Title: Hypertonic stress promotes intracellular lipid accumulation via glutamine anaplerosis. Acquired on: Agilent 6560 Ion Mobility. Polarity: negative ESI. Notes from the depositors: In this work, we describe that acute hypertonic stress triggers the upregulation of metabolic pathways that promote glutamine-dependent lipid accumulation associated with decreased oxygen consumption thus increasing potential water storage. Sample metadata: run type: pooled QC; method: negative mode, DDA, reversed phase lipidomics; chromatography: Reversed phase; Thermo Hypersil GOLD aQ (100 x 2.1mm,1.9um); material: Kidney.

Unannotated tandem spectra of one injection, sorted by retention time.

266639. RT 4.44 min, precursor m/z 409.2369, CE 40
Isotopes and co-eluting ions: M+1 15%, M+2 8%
112.9943 / 7; 121.1417 / 15; 156.2028 / 8; 158.9037 / 23; 167.0328 / 9; 174.9996 / 37; 196.8243 / 11; 216.8439 / 6; 219.0028 / 18; 228.9899 / 44; 235.0417 / 35; 241.2132 / 100; 247.7350 / 14; 281.0385 / 23; 288.9850 / 25; 333.0799 / 6; 342.0480 / 9; 346.0980 / 8

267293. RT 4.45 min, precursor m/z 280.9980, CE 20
116.9871 / 39; 157.9715 / 7; 166.0514 / 32; 183.0549 / 12; 183.2298 / 6; 184.0259 / 5; 199.8502 / 6; 201.9225 / 6; 240.9910 / 57; 241.0391 / 7; 243.8324 / 6; 244.1300 / 46; 244.9602 / 13; 246.2106 / 6; 249.2586 / 6; 260.9973 / 100; 261.0592 / 7; 263.7456 / 11

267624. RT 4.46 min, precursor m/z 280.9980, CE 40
116.9956 / 100; 140.8439 / 5; 142.9895 / 17; 143.0034 / 4; 143.1307 / 6; 147.8610 / 6; 154.9059 / 4; 169.1933 / 3; 192.8747 / 3; 199.0548 / 3; 200.1698 / 3; 205.9314 / 6; 213.1937 / 6; 219.1796 / 3; 242.7530 / 3; 262.1726 / 3; 275.7764 / 5

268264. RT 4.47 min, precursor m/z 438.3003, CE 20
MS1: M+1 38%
149.8602 / 6; 162.0043 / 17; 166.9892 / 20; 212.8434 / 13; 236.9913 / 15; 241.2191 / 100; 269.0035 / 9; 271.0152 / 26; 300.7996 / 9; 326.0199 / 28; 330.9805 / 22; 334.9861 / 6; 337.9690 / 12; 338.9848 / 21; 346.7840 / 6; 359.9946 / 11; 400.9799 / 11; 438.2985 / 29

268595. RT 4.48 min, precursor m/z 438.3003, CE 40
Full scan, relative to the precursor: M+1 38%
139.8266 / 18; 160.0672 / 8; 163.2010 / 6; 163.9169 / 6; 178.9893 / 22; 196.1177 / 6; 218.1346 / 100; 238.9980 / 41; 244.7780 / 9; 246.9859 / 10; 265.3006 / 14; 270.9767 / 45; 293.7802 / 7; 305.1022 / 6; 308.2377 / 7; 384.1380 / 6; 403.8376 / 32; 412.0092 / 62

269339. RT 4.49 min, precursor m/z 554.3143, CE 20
102.9969 / 46; 109.0316 / 71; 241.2126 / 71; 242.0349 / 62; 267.2346 / 59; 278.2502 / 53; 313.9734 / 35; 321.0117 / 53; 329.2481 / 100; 330.2498 / 47; 338.9881 / 39; 340.2497 / 59; 343.9820 / 49; 380.9966 / 52; 386.9783 / 44; 389.9811 / 35; 450.9966 / 55; 454.9912 / 62

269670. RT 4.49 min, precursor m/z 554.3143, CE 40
122.9840 / 48; 166.0970 / 71; 196.0396 / 49; 263.0070 / 58; 264.9875 / 42; 265.0126 / 59; 300.1850 / 19; 300.9865 / 30; 308.0014 / 52; 314.9833 / 100; 347.0059 / 49; 359.9732 / 62; 362.9794 / 30; 368.9726 / 34; 391.0992 / 19; 405.9803 / 82; 410.9786 / 51; 460.9868 / 19

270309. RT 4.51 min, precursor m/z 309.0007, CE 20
127.0011 / 64; 143.8220 / 15; 157.8390 / 12; 177.0929 / 21; 180.9544 / 21; 198.8288 / 11; 204.9889 / 78; 209.2328 / 47; 212.0277 / 21; 217.7972 / 12; 219.1435 / 11; 230.1219 / 17; 234.0359 / 15; 237.1852 / 100; 237.2166 / 16; 240.0847 / 23; 268.0826 / 13; 279.7397 / 53

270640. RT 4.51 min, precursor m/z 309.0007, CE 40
116.8482 / 18; 136.9392 / 21; 160.9878 / 22; 172.9785 / 55; 184.8948 / 19; 190.9234 / 16; 194.8150 / 22; 200.1403 / 27; 208.2378 / 21; 220.2257 / 24; 225.2066 / 16; 226.8820 / 100; 235.8638 / 16; 247.0569 / 30; 254.7279 / 19; 267.7070 / 25; 282.2749 / 22; 301.2159 / 29

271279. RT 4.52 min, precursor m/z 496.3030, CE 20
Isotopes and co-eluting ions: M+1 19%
137.0243 / 49; 140.0080 / 27; 152.9985 / 41; 153.9989 / 50; 219.0977 / 74; 222.9777 / 25; 248.9971 / 30; 254.9892 / 55; 325.0090 / 35; 352.9967 / 48; 364.9565 / 27; 366.9762 / 100; 368.0580 / 25; 410.2398 / 25; 415.9743 / 57; 416.2502 / 23; 436.2867 / 83; 476.9905 / 21

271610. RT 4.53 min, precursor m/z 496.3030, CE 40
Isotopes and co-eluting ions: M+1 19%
104.9067 / 8; 145.9479 / 19; 230.9983 / 10; 233.0422 / 21; 243.9931 / 32; 250.9744 / 50; 253.0079 / 41; 256.2321 / 21; 274.9969 / 35; 285.9898 / 40; 307.2619 / 20; 319.0755 / 62; 322.9923 / 100; 331.9866 / 34; 368.9730 / 33; 372.0087 / 51; 438.1791 / 30; 441.0158 / 16

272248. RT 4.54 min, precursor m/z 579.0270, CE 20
118.9890 / 34; 173.0412 / 63; 175.1299 / 32; 207.0062 / 39; 226.9895 / 65; 260.0218 / 31; 366.9968 / 100; 374.9839 / 35; 375.0441 / 67; 377.0378 / 41; 393.0154 / 35; 405.0211 / 100; 410.8075 / 51; 413.9847 / 66; 417.0197 / 45; 455.0034 / 93; 465.2003 / 43; 498.9363 / 48

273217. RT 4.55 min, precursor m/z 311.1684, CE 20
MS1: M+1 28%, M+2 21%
103.0740 / 3; 108.0098 / 3; 135.8227 / 2; 137.0613 / 10; 138.8704 / 2; 139.1409 / 3; 173.1917 / 4; 183.0134 / 40; 191.1485 / 7; 198.9991 / 19; 230.9876 / 5; 235.1646 / 16; 270.9540 / 3; 283.9958 / 5; 287.7805 / 3; 298.8011 / 2; 301.9042 / 2; 311.1682 / 100

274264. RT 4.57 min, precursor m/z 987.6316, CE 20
109.0274 / 9; 113.0577 / 4; 127.0037 / 4; 140.0080 / 4; 194.9858 / 6; 253.2157 / 7; 329.2492 / 8; 466.2916 / 11; 525.2818 / 5; 526.2938 / 100; 527.2908 / 4; 684.0548 / 5; 695.9628 / 5; 764.0477 / 8; 803.0401 / 5; 818.5341 / 7; 887.0109 / 4; 947.1263 / 6

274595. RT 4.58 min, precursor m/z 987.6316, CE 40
146.9852 / 10; 161.0020 / 9; 196.0354 / 13; 214.0456 / 9; 285.2550 / 10; 327.0245 / 9; 329.1928 / 4; 329.2491 / 100; 330.2503 / 4; 342.9782 / 12; 397.3191 / 8; 411.0207 / 5; 526.2933 / 35; 527.2860 / 5; 546.9998 / 7; 569.9959 / 8; 610.0120 / 7; 624.9918 / 4

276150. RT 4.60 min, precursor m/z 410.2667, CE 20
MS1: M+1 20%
105.9923 / 9; 124.9879 / 98; 146.9865 / 31; 148.9845 / 79; 148.9969 / 28; 196.0320 / 52; 242.1037 / 12; 304.9801 / 14; 305.9901 / 23; 307.0081 / 44; 310.9932 / 83; 320.1620 / 8; 321.1539 / 9; 326.9801 / 37; 345.0163 / 67; 350.2181 / 44; 350.9792 / 69; 410.2680 / 100

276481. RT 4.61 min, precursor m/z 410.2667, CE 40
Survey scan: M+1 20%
109.8750 / 8; 126.9099 / 7; 166.9966 / 48; 175.8095 / 7; 186.0165 / 40; 197.1704 / 11; 204.8911 / 100; 204.9247 / 14; 211.1326 / 7; 234.9945 / 32; 246.9768 / 44; 253.9902 / 57; 262.9444 / 11; 276.2789 / 10; 293.1608 / 16; 297.1401 / 11; 311.7329 / 9; 382.3853 / 9

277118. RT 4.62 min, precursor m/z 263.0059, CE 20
104.9818 / 3; 128.9941 / 19; 133.1777 / 3; 162.9972 / 17; 167.0068 / 16; 201.8260 / 3; 202.9935 / 100; 203.0334 / 5; 222.9973 / 7; 242.2281 / 3; 243.0057 / 44; 255.9557 / 10

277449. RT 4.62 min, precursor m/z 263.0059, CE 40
103.9583 / 22; 126.9530 / 9; 128.9947 / 100; 144.1224 / 7; 149.8249 / 8; 159.8913 / 9; 169.9947 / 7; 176.1739 / 12; 208.9408 / 10; 221.9898 / 16; 229.9900 / 9; 239.9231 / 9; 240.0146 / 9; 240.0901 / 8; 243.0459 / 11; 244.1101 / 34; 252.1873 / 9; 258.9776 / 8

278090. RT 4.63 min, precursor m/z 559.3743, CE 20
144.9871 / 15; 152.9960 / 24; 184.9896 / 12; 194.9902 / 13; 215.0917 / 26; 234.0046 / 15; 236.9824 / 17; 267.0048 / 15; 274.2754 / 100; 290.2856 / 16; 291.0001 / 16; 298.9769 / 24; 332.2634 / 22; 363.9890 / 12; 376.9580 / 16; 379.0030 / 16; 414.9974 / 13; 499.3517 / 96

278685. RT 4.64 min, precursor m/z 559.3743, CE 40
152.9952 / 27; 154.9894 / 26; 174.9913 / 20; 201.9905 / 21; 224.0684 / 26; 228.2693 / 10; 266.9969 / 21; 269.9866 / 14; 274.2748 / 100; 299.0091 / 9; 330.9642 / 8; 340.9996 / 21; 354.9832 / 13; 361.0039 / 15; 372.0039 / 8; 410.9891 / 15; 468.9715 / 16; 478.9699 / 8

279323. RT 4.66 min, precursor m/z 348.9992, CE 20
101.1068 / 35; 111.0576 / 21; 122.9311 / 26; 141.0372 / 20; 147.1052 / 33; 168.0331 / 19; 180.1555 / 22; 184.2288 / 40; 185.9316 / 23; 205.2211 / 57; 209.0312 / 39; 228.8999 / 20; 252.9890 / 72; 260.7110 / 33; 268.9829 / 100; 295.1285 / 18; 303.8343 / 60; 342.1123 / 18

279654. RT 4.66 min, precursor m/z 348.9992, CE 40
109.0296 / 69; 118.8523 / 8; 143.9597 / 10; 155.0833 / 7; 160.1288 / 8; 176.9953 / 90; 193.8706 / 100; 203.1822 / 18; 204.9900 / 37; 212.9906 / 13; 214.1489 / 8; 215.8168 / 8; 246.9843 / 48; 248.7813 / 10; 250.9301 / 23; 290.9802 / 10; 303.7303 / 8; 345.8523 / 7

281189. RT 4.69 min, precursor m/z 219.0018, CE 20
104.9176 / 100; 106.9861 / 78; 109.0784 / 39; 115.0065 / 50; 115.0957 / 50; 125.1146 / 100; 144.1788 / 73; 161.1731 / 61; 176.9452 / 61; 177.9921 / 61; 191.8469 / 45; 193.8505 / 72; 197.9177 / 39; 198.9665 / 39; 207.1155 / 45; 207.2656 / 39; 209.7557 / 40; 214.8875 / 50

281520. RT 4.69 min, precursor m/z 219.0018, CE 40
102.9298 / 4; 117.0888 / 5; 138.1584 / 3; 138.8786 / 4; 138.9318 / 6; 143.0475 / 5; 143.1801 / 100; 152.1476 / 4; 160.8555 / 10; 178.0942 / 3; 201.8423 / 4; 204.1243 / 7; 217.2382 / 6

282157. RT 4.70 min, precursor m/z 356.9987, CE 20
116.0341 / 12; 166.9919 / 55; 190.9952 / 72; 219.9895 / 100; 227.8753 / 15; 230.9911 / 25; 232.9796 / 93; 241.0023 / 49; 250.0166 / 38; 253.1550 / 41; 256.9832 / 40; 261.0192 / 13; 268.9742 / 62; 296.9776 / 23; 299.1991 / 83; 311.1316 / 19; 322.3322 / 61; 339.2224 / 31

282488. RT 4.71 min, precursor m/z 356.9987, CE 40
133.0224 / 20; 137.9052 / 10; 173.0009 / 44; 178.1033 / 100; 186.1734 / 8; 188.9930 / 51; 205.8815 / 13; 210.8851 / 14; 219.9059 / 20; 242.8997 / 7; 276.1732 / 12; 277.9805 / 14; 297.1125 / 43; 310.2247 / 6; 314.8776 / 10; 323.1675 / 7; 347.1207 / 7; 355.2189 / 10

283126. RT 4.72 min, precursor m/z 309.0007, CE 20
102.9329 / 5; 103.0740 / 10; 148.1825 / 5; 152.9261 / 8; 167.9024 / 9; 171.8219 / 37; 180.2302 / 5; 181.9191 / 5; 194.0733 / 6; 204.9872 / 71; 222.1958 / 14; 240.9748 / 100; 240.9964 / 93; 266.9510 / 8; 271.3200 / 6; 273.0982 / 7; 292.6847 / 5; 292.7323 / 10

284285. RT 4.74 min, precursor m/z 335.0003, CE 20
128.9957 / 61; 130.9203 / 24; 131.9807 / 14; 152.9998 / 33; 169.0846 / 17; 182.9856 / 100; 190.9907 / 13; 201.0358 / 78; 208.1225 / 44; 212.8588 / 11; 235.0058 / 72; 235.0812 / 55; 246.9985 / 65; 250.9877 / 86; 266.9858 / 89; 268.0024 / 23; 312.2795 / 18; 334.9991 / 30

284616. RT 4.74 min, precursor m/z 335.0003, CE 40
109.9010 / 22; 122.0751 / 12; 123.0049 / 91; 149.8632 / 14; 165.0807 / 20; 173.1780 / 33; 205.0147 / 82; 205.8765 / 19; 216.9884 / 58; 217.8074 / 15; 225.7687 / 100; 229.9594 / 59; 232.9150 / 16; 245.7526 / 19; 269.1596 / 19; 301.1797 / 16; 305.1381 / 13; 309.1418 / 22

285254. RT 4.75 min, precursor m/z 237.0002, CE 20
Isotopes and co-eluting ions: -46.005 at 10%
144.8119 / 69; 144.8942 / 10; 156.8026 / 15; 158.0196 / 12; 164.0504 / 18; 166.0067 / 17; 173.0004 / 80; 182.0880 / 7; 182.1066 / 7; 192.1793 / 9; 209.1720 / 8; 211.1317 / 9; 213.2597 / 8; 216.9840 / 100; 230.7341 / 10; 232.2681 / 11; 232.8619 / 11; 234.2381 / 11

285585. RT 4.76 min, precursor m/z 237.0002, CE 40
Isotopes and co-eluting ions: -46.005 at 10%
106.0030 / 33; 117.1039 / 50; 118.9963 / 54; 123.0312 / 41; 125.0485 / 56; 125.9873 / 50; 135.8794 / 50; 136.1508 / 30; 154.8323 / 50; 178.0849 / 29; 184.7955 / 100; 190.1220 / 37; 205.9839 / 30; 208.8553 / 41; 212.9552 / 41; 221.1709 / 58; 224.9406 / 29; 228.2849 / 33

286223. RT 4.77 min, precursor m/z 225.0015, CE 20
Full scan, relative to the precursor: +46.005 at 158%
102.8623 / 84; 107.0257 / 53; 113.0241 / 41; 117.9142 / 75; 120.0492 / 87; 121.8440 / 64; 143.0663 / 75; 153.0895 / 64; 160.8753 / 44; 172.9219 / 58; 176.7977 / 59; 195.1937 / 100; 195.8062 / 53; 198.0994 / 47; 198.8586 / 41; 203.2510 / 58; 205.0589 / 35; 218.9582 / 66

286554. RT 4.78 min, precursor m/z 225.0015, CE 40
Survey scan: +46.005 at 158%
104.9212 / 6; 112.8874 / 5; 118.8978 / 3; 128.9922 / 100; 129.0142 / 8; 129.0416 / 4; 137.0735 / 4; 177.1999 / 5; 183.8562 / 5; 187.7803 / 3; 215.0684 / 4; 216.9821 / 5; 220.1122 / 8; 222.1492 / 4

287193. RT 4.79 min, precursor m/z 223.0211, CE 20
115.1184 / 3; 141.0255 / 4; 144.0522 / 7; 153.1110 / 3; 153.8389 / 4; 157.1293 / 20; 160.8334 / 5; 161.0672 / 5; 165.9753 / 3; 166.0963 / 4; 170.0854 / 7; 179.1443 / 7; 193.9207 / 100; 196.9414 / 6; 197.0096 / 4; 201.1104 / 6; 209.1821 / 7; 209.8665 / 6

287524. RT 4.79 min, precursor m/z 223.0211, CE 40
111.0883 / 18; 117.8425 / 20; 123.1237 / 21; 124.9747 / 17; 125.0369 / 28; 126.0494 / 22; 138.0032 / 20; 143.9263 / 20; 144.8448 / 26; 150.8394 / 30; 158.9781 / 18; 176.8297 / 24; 186.0495 / 100; 201.8210 / 22; 202.8745 / 17; 204.1143 / 26; 206.8104 / 18; 213.1377 / 17

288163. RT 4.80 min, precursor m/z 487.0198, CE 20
128.9937 / 75; 234.1317 / 8; 252.9890 / 27; 255.2164 / 25; 269.2058 / 8; 269.8388 / 8; 298.9876 / 19; 302.9893 / 100; 303.0469 / 29; 321.2392 / 19; 322.9961 / 88; 343.0334 / 44; 358.9909 / 35; 366.9742 / 32; 402.9798 / 15; 404.0064 / 9; 447.0180 / 17; 474.6722 / 22

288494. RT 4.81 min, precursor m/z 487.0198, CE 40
109.0649 / 27; 121.1561 / 31; 125.0602 / 73; 126.8707 / 7; 198.0360 / 51; 222.7417 / 27; 225.1492 / 16; 232.9722 / 33; 252.9696 / 31; 252.9895 / 40; 265.0189 / 14; 280.9809 / 64; 290.9870 / 100; 297.2407 / 56; 297.2745 / 10; 321.0026 / 28; 347.0169 / 34; 440.3965 / 26

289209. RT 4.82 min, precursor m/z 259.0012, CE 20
112.9978 / 100; 123.0815 / 99; 125.0989 / 23; 140.9912 / 71; 141.0462 / 5; 154.9875 / 100; 156.8635 / 6; 176.1139 / 5; 177.9277 / 5; 190.9900 / 100; 192.9867 / 46; 193.2231 / 9; 198.9224 / 7; 213.1438 / 66; 231.0422 / 9; 241.9198 / 10; 246.2706 / 5; 254.2176 / 6

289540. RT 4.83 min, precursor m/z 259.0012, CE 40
102.9787 / 6; 106.0810 / 6; 112.8974 / 26; 116.0079 / 12; 116.9974 / 100; 137.8725 / 5; 152.8573 / 10; 153.1368 / 5; 157.8810 / 6; 189.0354 / 16; 191.1733 / 6; 194.1411 / 7; 201.0246 / 8; 217.8728 / 5; 218.9868 / 66; 219.9781 / 7; 227.2513 / 8; 255.0165 / 7

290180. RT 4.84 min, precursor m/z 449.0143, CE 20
112.9884 / 94; 113.0221 / 69; 119.0116 / 25; 149.0442 / 29; 162.9982 / 100; 225.0138 / 96; 226.9683 / 26; 227.0059 / 86; 254.9900 / 36; 264.9866 / 68; 272.9944 / 33; 275.0098 / 69; 275.9901 / 78; 281.2399 / 60; 306.9825 / 67; 309.0311 / 65; 319.9506 / 32; 368.9998 / 29

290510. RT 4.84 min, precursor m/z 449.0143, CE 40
103.0003 / 84; 191.9010 / 83; 228.9846 / 60; 232.9999 / 18; 235.0162 / 99; 238.9933 / 75; 240.9865 / 75; 250.0066 / 49; 251.9737 / 62; 256.9846 / 83; 264.9868 / 100; 270.2389 / 56; 284.9941 / 78; 296.9790 / 46; 360.2032 / 12; 407.0293 / 70; 414.7310 / 34; 431.8066 / 15

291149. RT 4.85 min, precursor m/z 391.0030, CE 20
109.9297 / 4; 128.9963 / 27; 129.0198 / 4; 132.0666 / 5; 140.9950 / 33; 151.1983 / 4; 167.0438 / 11; 170.9879 / 40; 194.9857 / 24; 207.1755 / 4; 236.1473 / 8; 236.7617 / 5; 255.1187 / 15; 266.9867 / 100; 272.7364 / 3; 348.0047 / 15; 377.7053 / 4; 391.0060 / 41

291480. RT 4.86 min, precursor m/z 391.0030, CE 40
146.9577 / 13; 188.9206 / 15; 203.2014 / 13; 215.1017 / 19; 216.9881 / 82; 228.9849 / 52; 229.0269 / 100; 249.1708 / 12; 262.0038 / 11; 274.2773 / 13; 296.2165 / 22; 313.0044 / 20; 321.0335 / 25; 340.2436 / 12; 344.0313 / 12; 359.7678 / 10; 367.2981 / 10; 383.8178 / 14

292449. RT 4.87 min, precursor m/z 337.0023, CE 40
102.9999 / 24; 116.9964 / 100; 118.1219 / 5; 144.9883 / 47; 156.8113 / 5; 164.0682 / 7; 191.1829 / 22; 198.9763 / 5; 221.0003 / 4; 277.3207 / 4; 279.9095 / 6; 300.6912 / 6; 301.1254 / 5; 305.9895 / 7; 308.1278 / 5; 315.1491 / 15; 319.9008 / 6; 331.8373 / 4

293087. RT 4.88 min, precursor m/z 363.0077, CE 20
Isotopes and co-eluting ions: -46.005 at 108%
135.0757 / 8; 154.0459 / 10; 172.9996 / 100; 173.0408 / 8; 175.7896 / 94; 234.9915 / 70; 242.9845 / 58; 250.7318 / 8; 257.0154 / 48; 262.9966 / 73; 263.0290 / 9; 280.3040 / 9; 305.9165 / 14; 322.9900 / 87; 333.4036 / 12; 342.9942 / 52; 359.9393 / 10; 363.0055 / 48

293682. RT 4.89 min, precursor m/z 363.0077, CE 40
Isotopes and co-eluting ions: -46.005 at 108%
114.9468 / 6; 115.1419 / 13; 131.8849 / 15; 141.1536 / 6; 155.0308 / 10; 166.9891 / 6; 171.0027 / 100; 174.9716 / 48; 174.9957 / 48; 190.9907 / 13; 210.9666 / 8; 238.9886 / 80; 239.0192 / 9; 280.9854 / 6; 281.8136 / 6; 322.9933 / 75; 335.9898 / 82; 351.7089 / 6

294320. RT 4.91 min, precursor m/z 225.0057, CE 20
101.0684 / 4; 103.8768 / 4; 106.9645 / 4; 119.0267 / 7; 127.0000 / 6; 128.9962 / 22; 132.1765 / 5; 137.0798 / 100; 142.9935 / 4; 150.0164 / 5; 153.1368 / 5; 162.9346 / 5; 177.1860 / 4; 188.7916 / 4; 194.8102 / 23; 204.9854 / 45; 207.0405 / 8; 219.2221 / 6

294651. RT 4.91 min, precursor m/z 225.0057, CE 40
103.1093 / 7; 108.8787 / 8; 108.9987 / 6; 114.9977 / 100; 116.9798 / 8; 130.0150 / 9; 133.9411 / 8; 136.1714 / 8; 136.9799 / 7; 138.0603 / 10; 140.9471 / 6; 146.1202 / 6; 152.9132 / 6; 154.0157 / 7; 186.9998 / 9; 191.1973 / 10; 205.8366 / 14; 210.0529 / 7

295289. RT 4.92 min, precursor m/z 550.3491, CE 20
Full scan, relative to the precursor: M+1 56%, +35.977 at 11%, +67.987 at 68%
112.9806 / 9; 139.0751 / 16; 178.9909 / 9; 183.0652 / 8; 190.1131 / 21; 277.0439 / 12; 281.2554 / 9; 342.9756 / 18; 348.1322 / 13; 366.9927 / 14; 383.0003 / 11; 394.9701 / 9; 397.0090 / 11; 439.0101 / 11; 490.2433 / 9; 490.3318 / 100; 490.9766 / 11; 533.0067 / 13

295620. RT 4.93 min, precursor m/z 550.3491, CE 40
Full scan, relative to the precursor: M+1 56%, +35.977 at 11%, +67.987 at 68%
112.9871 / 18; 153.1712 / 6; 154.9790 / 29; 167.9925 / 7; 168.0429 / 59; 211.1196 / 20; 286.9935 / 12; 323.9755 / 44; 324.9926 / 23; 346.9915 / 28; 364.9837 / 34; 366.9985 / 64; 382.0411 / 9; 387.0113 / 46; 401.2453 / 100; 436.5152 / 12; 449.2974 / 7; 490.3258 / 23

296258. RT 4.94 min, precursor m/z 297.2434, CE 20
103.8955 / 7; 114.0354 / 8; 130.1458 / 8; 184.0215 / 100; 187.1567 / 8; 193.8651 / 8; 204.2188 / 10; 211.2488 / 9; 216.9911 / 99; 218.1976 / 8; 228.9820 / 26; 235.7890 / 8; 241.7416 / 30; 248.9967 / 87; 273.7749 / 11; 279.1885 / 48; 290.1706 / 22; 297.2416 / 56

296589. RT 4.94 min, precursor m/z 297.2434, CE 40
140.9925 / 100; 144.0827 / 6; 148.9469 / 7; 149.0060 / 88; 149.0641 / 4; 158.9650 / 4; 160.8946 / 4; 163.0722 / 5; 165.8723 / 4; 183.0131 / 28; 189.0017 / 26; 203.7817 / 5; 216.1839 / 5; 221.1450 / 6; 235.2662 / 6; 250.9521 / 4; 251.7899 / 7; 271.0967 / 6

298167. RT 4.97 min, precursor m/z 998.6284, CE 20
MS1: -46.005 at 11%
230.9867 / 31; 245.0177 / 24; 305.2495 / 26; 306.0853 / 18; 406.9714 / 15; 462.0026 / 18; 468.9654 / 19; 473.2782 / 16; 476.2855 / 34; 477.2456 / 21; 478.2840 / 28; 481.0514 / 26; 502.2932 / 100; 503.2914 / 71; 811.0663 / 19; 813.0048 / 14; 820.0303 / 14; 838.9612 / 14

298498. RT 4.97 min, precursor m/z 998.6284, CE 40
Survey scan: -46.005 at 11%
238.0111 / 18; 255.2309 / 31; 271.0574 / 17; 281.2493 / 44; 305.2481 / 100; 306.2536 / 43; 340.9967 / 25; 454.4810 / 18; 490.9695 / 15; 502.0171 / 20; 502.2877 / 21; 503.2980 / 44; 586.9975 / 14; 600.9921 / 21; 630.9764 / 24; 682.0206 / 17; 731.9943 / 20; 784.9952 / 16

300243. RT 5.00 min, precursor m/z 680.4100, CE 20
157.0757 / 15; 171.1000 / 34; 304.9985 / 25; 310.1587 / 38; 332.9710 / 15; 385.0175 / 25; 388.9766 / 20; 389.2119 / 16; 399.0016 / 27; 412.0148 / 38; 448.2752 / 26; 458.0362 / 31; 476.9678 / 18; 483.0139 / 24; 501.0286 / 27; 533.0225 / 21; 536.0031 / 18; 620.3942 / 100

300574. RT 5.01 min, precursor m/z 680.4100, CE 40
116.9949 / 39; 171.1008 / 100; 236.9671 / 29; 241.2165 / 76; 246.9812 / 21; 255.2296 / 22; 260.9753 / 22; 331.0282 / 22; 357.2279 / 42; 359.9918 / 22; 366.9751 / 39; 367.0585 / 32; 372.9920 / 38; 386.9857 / 25; 392.9734 / 21; 428.9798 / 21; 477.0080 / 32; 524.5084 / 22

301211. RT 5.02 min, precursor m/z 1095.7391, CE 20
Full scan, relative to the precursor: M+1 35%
112.9869 / 62; 237.0601 / 15; 242.0789 / 24; 288.2928 / 26; 499.3304 / 16; 506.3249 / 37; 507.3319 / 19; 508.3280 / 17; 513.3721 / 100; 514.3687 / 87; 566.3481 / 48; 567.3560 / 36; 573.3907 / 35; 574.3916 / 78; 843.9914 / 15; 862.1576 / 16; 952.0283 / 15; 1035.7013 / 16

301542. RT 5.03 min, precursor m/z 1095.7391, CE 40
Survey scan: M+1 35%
182.9891 / 16; 245.0339 / 11; 281.2533 / 25; 282.2529 / 45; 287.0132 / 13; 288.2956 / 63; 289.2935 / 22; 473.2798 / 9; 506.3249 / 100; 507.3258 / 63; 513.3676 / 72; 514.3756 / 27; 573.3798 / 22; 672.0107 / 9; 764.9420 / 10; 767.0222 / 13; 811.0098 / 15; 1031.9395 / 13

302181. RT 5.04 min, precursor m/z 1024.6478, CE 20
112.9854 / 20; 139.0353 / 20; 198.9972 / 25; 287.1636 / 15; 305.2497 / 16; 387.0026 / 17; 451.0047 / 16; 478.2892 / 14; 480.3031 / 13; 502.2905 / 100; 503.2985 / 17; 513.3670 / 16; 528.3072 / 64; 529.3140 / 49; 529.4066 / 13; 613.0756 / 25; 670.2988 / 25; 961.0353 / 14

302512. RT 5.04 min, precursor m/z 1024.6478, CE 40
196.0322 / 26; 217.0059 / 31; 245.0032 / 35; 306.2515 / 32; 317.0050 / 25; 331.2626 / 100; 332.2750 / 40; 430.9918 / 28; 502.2898 / 48; 503.2930 / 54; 515.0060 / 29; 528.2980 / 30; 597.0416 / 25; 617.9895 / 47; 623.9566 / 25; 636.9717 / 37; 927.0816 / 43; 982.4929 / 33

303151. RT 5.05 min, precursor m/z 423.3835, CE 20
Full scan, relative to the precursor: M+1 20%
113.0615 / 14; 135.1105 / 3; 138.1005 / 31; 139.0014 / 11; 148.9970 / 17; 150.9973 / 4; 189.1214 / 3; 231.0104 / 6; 252.9869 / 8; 278.9896 / 21; 279.0185 / 12; 293.2129 / 16; 318.9815 / 17; 319.7763 / 4; 342.9766 / 8; 379.3163 / 6; 406.8345 / 3; 423.3808 / 100

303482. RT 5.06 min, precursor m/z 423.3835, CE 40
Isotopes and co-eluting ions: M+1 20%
162.9879 / 11; 178.7955 / 10; 178.9955 / 45; 186.9427 / 13; 197.7668 / 18; 199.8699 / 9; 228.8382 / 16; 232.8991 / 11; 264.7572 / 11; 273.1959 / 10; 278.9807 / 100; 290.0972 / 9; 304.2636 / 11; 331.0968 / 10; 331.9897 / 84; 332.2693 / 58; 417.1160 / 10; 423.3811 / 90

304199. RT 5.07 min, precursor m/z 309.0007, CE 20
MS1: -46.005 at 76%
101.1313 / 14; 126.8277 / 6; 139.0876 / 15; 162.1102 / 7; 173.9979 / 6; 178.9632 / 39; 185.9195 / 6; 193.0672 / 8; 193.7828 / 10; 197.8517 / 7; 199.1137 / 14; 205.1886 / 6; 221.9992 / 23; 228.9900 / 100; 230.8767 / 8; 273.1773 / 7; 279.0946 / 6; 286.0374 / 7

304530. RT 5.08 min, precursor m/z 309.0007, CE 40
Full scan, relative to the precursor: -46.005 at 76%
103.1022 / 40; 108.9223 / 20; 114.8648 / 18; 119.9615 / 22; 122.8423 / 22; 158.8949 / 29; 160.8158 / 23; 170.8479 / 18; 177.0518 / 47; 202.9947 / 100; 203.1469 / 33; 219.1432 / 21; 228.1693 / 31; 247.2209 / 40; 259.7127 / 25; 272.9086 / 18; 283.1693 / 23; 292.8076 / 18

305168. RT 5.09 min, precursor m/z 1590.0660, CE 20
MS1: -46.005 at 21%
179.8663 / 11; 255.2384 / 15; 343.8919 / 37; 480.3072 / 22; 514.0582 / 13; 540.3247 / 37; 566.3067 / 13; 566.3525 / 27; 572.3822 / 38; 573.3871 / 26; 821.1124 / 26; 882.7089 / 17; 1003.8457 / 46; 1445.8026 / 12; 1510.0767 / 12; 1541.8154 / 15; 1573.0963 / 24; 1590.0725 / 100

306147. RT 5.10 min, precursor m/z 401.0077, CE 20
107.9629 / 8; 135.9720 / 9; 166.8725 / 11; 167.0674 / 84; 192.9873 / 59; 209.0016 / 40; 211.7880 / 56; 212.9957 / 7; 231.0001 / 100; 234.9998 / 55; 237.0116 / 30; 238.0366 / 7; 238.0956 / 7; 272.9958 / 47; 276.9960 / 49; 300.9932 / 25; 340.9821 / 53; 341.6891 / 12

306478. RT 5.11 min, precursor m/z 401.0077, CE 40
111.9253 / 7; 122.9464 / 7; 125.0354 / 6; 155.0573 / 8; 178.9873 / 23; 202.9943 / 100; 213.9563 / 63; 216.9821 / 11; 228.9882 / 40; 251.9389 / 10; 255.7944 / 8; 257.0439 / 50; 271.9939 / 14; 308.1950 / 7; 311.0218 / 29; 328.7035 / 7; 373.7152 / 11; 375.3441 / 24

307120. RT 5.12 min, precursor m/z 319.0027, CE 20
107.0724 / 6; 107.9051 / 6; 114.9058 / 10; 128.9429 / 8; 137.0005 / 65; 146.1160 / 9; 162.8487 / 5; 181.9050 / 6; 187.0000 / 100; 204.9871 / 37; 205.8064 / 8; 219.1178 / 6; 235.1915 / 8; 268.1790 / 6; 273.8054 / 5; 279.7048 / 6; 295.2718 / 4; 301.1495 / 6

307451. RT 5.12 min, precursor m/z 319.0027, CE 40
118.9932 / 66; 120.9843 / 15; 121.0111 / 13; 132.0534 / 100; 135.0061 / 82; 146.9872 / 6; 159.8165 / 8; 187.0175 / 61; 188.0010 / 10; 202.0639 / 50; 213.2647 / 8; 252.7287 / 8; 258.0732 / 10; 259.1304 / 12; 265.1194 / 5; 267.7423 / 6; 293.3215 / 7; 307.3167 / 13

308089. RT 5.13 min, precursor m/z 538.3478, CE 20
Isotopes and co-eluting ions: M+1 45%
112.9844 / 15; 197.9987 / 11; 224.0754 / 6; 282.2585 / 9; 290.9870 / 5; 309.2703 / 5; 317.9812 / 8; 334.0012 / 9; 334.0238 / 17; 336.0209 / 12; 351.9965 / 5; 371.9955 / 12; 388.1039 / 7; 395.0463 / 5; 415.0088 / 9; 478.3261 / 100; 518.0461 / 7; 520.0627 / 6

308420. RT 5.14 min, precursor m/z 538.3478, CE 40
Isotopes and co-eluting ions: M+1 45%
114.0645 / 94; 146.9866 / 100; 165.9491 / 36; 168.0397 / 90; 176.9965 / 54; 180.0113 / 64; 204.9877 / 46; 231.1181 / 35; 238.9936 / 97; 253.2209 / 48; 255.2291 / 58; 264.9883 / 98; 306.9841 / 52; 347.0112 / 48; 353.2369 / 31; 389.2419 / 66; 434.9887 / 33; 478.3316 / 43

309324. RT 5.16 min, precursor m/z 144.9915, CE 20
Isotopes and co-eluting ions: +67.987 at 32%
106.9537 / 60; 112.9687 / 100; 117.0964 / 94; 124.8892 / 61; 143.1349 / 53

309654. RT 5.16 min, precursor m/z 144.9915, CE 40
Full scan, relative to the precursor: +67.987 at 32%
106.0138 / 3; 108.0713 / 3; 128.9749 / 4; 129.8446 / 4; 132.0590 / 100
